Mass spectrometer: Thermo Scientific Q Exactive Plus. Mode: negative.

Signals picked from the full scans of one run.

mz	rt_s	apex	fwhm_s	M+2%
202.1086	55	9.0e4	5	-
130.0510	56	7.1e5	6	-
295.0671	56	6.3e5	6	-
122.0247	56	6.0e5	7	-
310.1509	56	5.9e5	4	-
391.1360	56	4.9e5	6	-
147.0664	56	4.9e5	9	-
214.0489	56	2.4e5	5	-
214.0723	56	2.1e5	5	-
253.1309	56	2.1e5	7	-
338.1094	56	1.8e5	7	-
302.0884	56	1.6e5	7	-
336.0940	56	1.1e5	3	-
262.0392	56	1.0e5	6	-
233.0071	56	1.0e5	5	-
334.0757	56	9.8e4	3	-
247.0227	56	9.3e4	4	-
293.0492	56	9.1e4	6	-
125.0356	56	8.0e5	7	-
184.0617	56	2.8e5	7	-
211.0725	56	2.6e5	7	-
277.1194	56	2.2e5	8	-
138.0196	56	1.9e5	9	-
223.0647	56	1.6e5	6	-
243.0516	56	1.4e5	6	-
198.9652	56	1.3e5	5	-
359.1096	56	1.0e5	4	-
225.0881	57	3.4e5	6	-
329.1832	57	1.5e5	7	-
179.0387	57	1.3e5	8	-
258.1461	57	1.2e5	7	-
157.0507	57	1.1e5	6	-
227.1403	57	1.1e5	8	-
173.0820	58	1.7e5	8	-
248.0332	58	1.5e5	7	-
296.1352	58	9.4e4	10	-
344.1354	59	2.7e5	7	-
207.0875	59	2.1e5	7	-
135.0453	59	9.4e4	8	-
103.0401	59	7.2e5	9	-
277.0865	59	5.2e5	10	-
218.1035	59	4.9e5	7	-
153.0322	59	2.1e5	8	-
304.0788	59	1.9e5	10	-
255.0513	60	9.1e4	6	-
116.9286	62	2.4e5	314	-
145.0983	64	1.3e5	10	-
158.9787	64	5.8e5	4	13
174.9562	64	1.3e5	12	-
190.9287	68	2.4e5	16	-
207.9314	69	2.3e5	15	-
198.9365	70	4.1e5	17	-
88.9881	71	7.2e5	3	-
146.9661	71	1.9e5	10	-
235.9263	72	2.2e5	15	-
146.9387	72	1.6e5	17	-
386.0942	75	3.7e5	3	-
119.0349	76	9.8e5	3	-
753.2526	76	9.2e5	3	-
693.2093	76	9.1e5	3	-
323.0985	76	8.8e5	3	-
575.1831	76	8.2e5	3	-
347.0735	76	7.5e5	3	-
207.0511	76	6.9e5	3	-
419.1308	76	6.9e5	3	-
292.1039	76	6.5e5	3	-
116.0717	76	6.3e5	5	-
138.0197	76	5.9e5	3	-
204.0877	76	5.9e5	3	-
137.0357	76	5.6e5	3	-
99.0088	76	5.5e5	3	-
526.1780	76	5.4e5	3	-
216.0515	76	5.3e5	3	-
549.1678	76	5.1e5	3	-
145.0619	76	4.9e5	3	-
487.1676	76	4.9e5	3	-
193.0719	76	4.8e5	3	-
475.1325	76	4.7e5	3	-
485.1511	76	4.5e5	3	-
192.0337	76	4.5e5	3	-
275.0888	76	4.4e5	3	-
145.0508	76	4.3e5	3	-
242.1148	76	4.3e5	3	-
707.2245	76	4.3e5	3	-
114.0560	76	4.2e5	3	-
143.0349	76	4.2e5	4	-
459.1360	76	4.1e5	3	-
175.0725	76	4.1e5	3	-
201.0883	76	4.0e5	3	-
218.0671	76	3.9e5	3	-
144.0303	76	3.9e5	3	-
319.1147	76	3.6e5	3	-
247.0938	76	3.6e5	3	-
278.1246	76	3.6e5	3	-
158.0459	76	3.4e5	3	-
349.1255	76	3.3e5	4	-
267.0725	76	3.3e5	3	-
221.0667	76	3.2e5	4	-
234.0621	76	3.2e5	3	-
217.0831	76	3.2e5	3	-
244.0827	76	3.2e5	3	-
171.0300	76	3.2e5	3	-
281.0272	76	3.1e5	3	-
503.1625	76	2.9e5	3	-
175.0249	76	2.9e5	3	-
987.3436	76	2.9e5	3	-
723.2207	76	2.9e5	3	-
442.1567	76	2.9e5	3	-
228.0993	76	2.8e5	3	-
311.0987	76	2.7e5	3	-
347.1096	76	2.7e5	3	-
85.0295	76	2.7e5	3	-
281.0879	76	2.7e5	3	-
869.3280	76	2.7e5	3	-
188.0929	76	2.7e5	3	-
154.0146	76	2.6e5	3	-
230.0308	76	2.6e5	3	-
184.0729	76	2.6e5	3	-
295.0670	76	2.6e5	3	-
173.0568	76	2.5e5	3	-
94.0298	76	2.5e5	3	-
242.0784	76	2.5e5	4	-
190.0723	76	2.3e5	3	-
711.2209	76	2.2e5	4	-
156.0305	76	2.2e5	3	-
341.1091	76	2.2e5	4	-
204.0513	76	2.2e5	3	-
189.0519	76	2.2e5	3	-
173.0093	76	2.2e5	3	-
185.0570	76	2.2e5	3	-
471.1357	76	2.2e5	3	-
665.2157	76	2.1e5	3	-
280.1040	76	2.1e5	3	-
515.1255	76	2.0e5	3	-
305.0883	76	2.0e5	3	-
110.0247	76	1.9e5	3	-
132.0667	76	1.9e5	4	-
321.0832	76	1.9e5	4	-
233.0668	76	1.9e5	3	-
308.0988	76	1.8e5	6	-
263.0773	76	1.8e5	3	-
371.1190	76	1.8e5	3	-
203.0684	76	1.8e5	3	-
219.0511	76	1.8e5	3	-
95.0615	76	1.7e5	3	-
93.0458	76	1.7e5	3	-
250.0934	76	1.7e5	4	-
272.0892	76	1.7e5	3	-
248.1142	76	1.6e5	3	-
291.0838	76	1.6e5	3	-
261.0729	76	1.6e5	4	-
216.0878	76	1.6e5	3	-
309.0830	76	1.6e5	4	-
150.0401	76	1.6e5	4	-
647.2038	76	1.5e5	3	-
237.0615	76	1.5e5	3	-
297.0832	76	1.5e5	4	-
171.0776	76	1.5e5	4	-
501.1464	76	1.5e5	3	-
519.1576	76	1.5e5	3	-
126.0197	76	1.4e5	3	-
513.1461	76	1.4e5	3	-
339.0937	76	1.4e5	3	-
322.1147	76	1.4e5	4	-
427.1093	76	1.4e5	2	-
467.1397	76	1.3e5	3	-
235.0826	76	1.3e5	3	-
203.0563	76	1.2e5	3	-
248.0776	76	1.2e5	3	-
193.0176	76	1.2e5	3	-
236.0778	76	1.1e5	3	-
220.0828	76	1.1e5	5	-
100.0404	76	1.1e5	11	-
246.0620	76	1.1e5	4	-
201.0518	76	1.1e5	3	-
114.0196	76	1.1e5	3	-
134.0472	76	1.1e5	4	-
330.9422	76	1.1e5	3	-
173.0456	76	1.1e5	27	-
239.0766	76	1.1e5	4	-
287.1251	76	1.0e5	4	-
303.1201	76	1.0e5	3	-
809.2817	76	1.0e5	5	-
215.1039	77	1.0e6	3	-
545.1727	77	9.0e5	3	-
915.3369	77	5.9e5	3	-
445.1565	77	5.8e5	3	-
130.0510	77	5.1e5	4	-
200.0566	77	4.4e5	3	-
159.0300	77	4.2e5	3	-
164.0579	77	4.1e5	3	-
185.0933	77	3.8e5	3	-
855.3126	77	3.2e5	3	-
633.1882	77	2.9e5	4	-
353.1092	77	2.4e5	3	-
116.0353	77	2.2e5	4	-
608.1679	77	2.2e5	7	-
957.3306	77	1.7e5	6	-
269.0881	77	1.7e5	4	-
245.0780	77	1.6e5	6	-
418.1474	77	1.5e5	3	-
157.0143	77	1.4e5	4	-
1119.3684	77	1.3e5	4	-
279.0391	77	1.3e5	5	-
441.1253	77	1.2e5	4	-
173.0932	77	1.2e5	4	-
349.1619	77	1.1e5	4	-
325.1144	77	1.1e5	3	-
283.1036	77	1.1e5	4	-
581.1488	77	1.0e5	3	-
1073.3625	77	1.0e5	5	-
249.0617	77	9.8e4	6	-
351.0939	77	9.5e4	10	-
174.0773	77	4.7e5	10	-
373.2094	77	1.5e5	2	-
182.0461	77	1.4e5	4	-
391.1360	77	1.2e5	6	-
180.0304	78	2.1e5	2	-
432.1260	78	2.1e5	4	-
176.0023	78	1.2e5	4	-
144.0667	79	4.7e5	5	-
170.0460	79	3.8e5	5	-
795.2643	79	3.1e5	7	-
222.9919	79	2.7e5	5	-
173.0820	79	2.0e5	11	-
217.1195	79	1.8e5	7	-
102.0560	79	1.4e5	7	-
205.0354	80	6.2e5	4	-
726.2464	80	2.7e5	5	-
305.0992	80	2.0e5	5	-
214.0220	80	1.8e5	9	-
779.2690	80	1.5e5	8	-
506.1992	80	1.3e5	6	-
286.1046	80	1.1e5	6	-
306.0580	81	6.1e5	7	-
360.1301	81	3.6e5	4	-
231.0988	81	3.6e5	4	-
749.2568	81	2.2e5	6	-
424.1359	81	1.9e5	5	-
504.1725	81	1.9e5	4	-
930.3638	81	1.7e5	5	-
564.1944	81	1.1e5	6	-
399.0963	81	8.6e5	4	7
383.1221	81	7.7e5	4	-
203.1038	81	5.9e5	4	-
303.0835	81	3.8e5	5	-
408.2140	81	3.8e5	6	-
231.1351	81	3.6e5	3	-
596.1338	81	3.4e5	3	16
226.0722	81	2.9e5	4	-
230.0670	81	2.9e5	7	-
250.0582	81	2.7e5	3	-
248.0542	81	2.5e5	6	-
163.0403	81	2.5e5	4	-
264.0281	81	1.9e5	7	-
274.1046	81	1.9e5	4	-
589.2879	81	1.8e5	4	-
325.9970	81	1.6e5	6	-
181.0636	81	1.6e5	4	-
119.0502	81	1.4e5	4	-
334.0049	81	1.3e5	5	-
389.1203	81	1.3e5	6	-
461.0654	81	1.2e5	4	-
274.1410	81	9.7e4	4	-
93.0345	81	9.5e4	4	-
224.0057	81	9.3e4	5	-
236.0601	81	9.3e4	4	-
270.1097	82	1.9e5	4	-
257.0781	82	1.8e5	6	-
446.1154	82	1.5e5	6	-
408.1411	82	1.2e5	6	-
223.0284	82	1.2e5	8	-
340.1402	82	1.2e5	4	-
165.0227	82	1.2e5	5	-
205.0718	83	2.3e5	6	-
258.1460	83	1.2e5	6	-
304.1515	83	9.5e4	5	-
331.1624	83	9.0e4	5	-
495.1833	84	4.0e5	5	-
191.0563	85	2.9e5	12	-
254.0707	86	9.3e5	5	5
230.1147	86	2.8e5	4	-
261.1093	86	2.3e5	5	-
231.0147	86	1.2e5	3	-
179.0021	86	3.0e5	5	-
343.0784	86	2.7e5	5	-
244.1304	86	2.0e5	5	-
187.1089	87	7.5e5	5	-
187.0250	87	2.8e5	5	-
355.0996	87	2.7e5	4	7
157.0143	87	2.5e5	5	-
355.1247	87	1.3e5	5	-
204.0878	88	7.1e5	5	-
400.1110	88	1.6e5	3	-
345.0803	88	1.4e5	6	-
375.1046	88	1.2e5	4	-
85.0295	88	1.0e5	6	-
258.1824	88	9.1e4	4	-
232.0827	89	6.6e5	5	-
345.0940	89	6.1e5	4	-
231.1351	89	3.0e5	5	-
358.1621	89	2.9e5	4	-
142.0510	89	2.0e5	6	-
328.0898	89	1.1e5	6	-
263.0442	89	4.1e5	6	34
184.0616	89	1.7e5	7	-
162.0197	89	1.6e5	7	-
341.0603	89	1.4e5	6	-
312.0840	89	9.4e4	5	-
130.0510	90	9.6e5	5	-
401.1678	90	2.8e5	4	-
317.0991	90	2.6e5	5	6
88.0404	90	2.2e5	6	-
189.0883	90	1.3e5	5	-
330.0693	90	1.3e5	6	-
358.1256	90	1.1e5	5	-
217.1195	91	3.6e5	6	-
331.1148	91	2.0e5	5	-
200.0566	91	1.7e5	7	-
332.1465	91	1.1e5	4	-
313.1632	92	1.8e5	5	21
213.0883	93	3.9e5	6	-
112.9856	93	5.9e5	29	-
294.0945	93	2.0e5	5	-
259.0938	93	1.1e5	6	-
164.0718	94	9.4e5	20	-
190.0182	94	2.2e5	5	-
308.1101	94	1.3e5	5	-
147.0663	95	6.8e5	16	-
157.0507	95	1.4e5	15	-
215.1402	96	1.5e5	5	-
262.1298	96	1.1e5	24	-
276.0177	96	5.0e5	16	-
284.0256	96	2.8e5	16	-
491.1936	96	1.5e5	6	-
242.0520	96	1.5e5	7	-
225.0882	96	1.4e5	31	-
205.0654	96	1.3e5	5	-
406.1045	96	1.1e5	9	-
317.0208	96	1.1e5	6	-
218.1035	97	9.1e5	42	-
292.1403	97	6.3e5	9	-
216.0337	97	5.9e5	5	5
259.1300	97	5.6e5	6	-
361.1069	97	4.2e5	7	22
281.0991	97	3.5e5	11	-
355.1360	97	2.2e5	6	-
198.0748	97	2.0e5	6	-
369.1148	97	1.8e5	7	-
221.0667	97	1.4e5	5	-
153.0323	98	5.0e5	4	4
207.0875	98	1.3e5	49	-
205.0355	98	1.3e5	7	-
216.0878	98	2.2e5	6	-
204.9813	98	1.2e5	5	-
137.0278	98	1.1e5	4	-
214.0723	99	1.7e5	6	-
329.0852	99	1.1e5	6	-
201.0882	99	1.2e5	6	-
88.9881	100	7.6e5	25	-
749.2576	100	1.1e5	11	-
355.1249	100	1.1e5	7	-
235.0725	100	1.3e5	7	-
273.1458	102	8.6e5	22	1
180.0529	103	1.0e6	7	1
194.0494	103	4.6e5	6	-
144.0667	103	2.9e5	12	-
795.2646	103	1.9e5	14	11
138.0561	103	1.4e5	8	-
213.1247	104	2.5e5	7	-
138.0197	105	1.7e5	8	-
263.0709	105	9.7e4	7	-
170.0460	106	1.2e5	7	-
650.1786	107	3.7e5	7	7
587.1830	107	2.1e5	7	7
957.3316	107	1.3e5	14	-
163.0613	108	5.5e5	3	-
219.0775	108	9.3e4	7	-
184.0616	108	2.0e5	7	-
163.0613	111	8.7e5	5	-
167.0350	111	1.5e5	7	-
495.1703	114	8.3e5	7	8
478.1801	114	4.8e5	6	9
432.1743	114	1.0e5	6	-
330.0693	114	1.0e5	7	-
267.0737	115	8.1e5	8	1
181.0369	115	3.0e5	7	-
320.0737	115	1.6e5	8	-
303.0836	115	1.4e5	10	-
346.1258	115	9.3e4	9	-
257.0782	116	1.5e5	8	-
273.1095	117	5.0e5	7	2
201.1247	117	3.3e5	7	-
147.0664	119	5.1e5	3	-
211.0727	119	3.9e5	8	-
147.0664	122	7.2e5	3	-
202.0723	124	9.1e5	7	-
288.1203	124	1.5e5	7	-
223.0648	124	1.1e5	7	-
243.0512	125	1.5e5	7	-
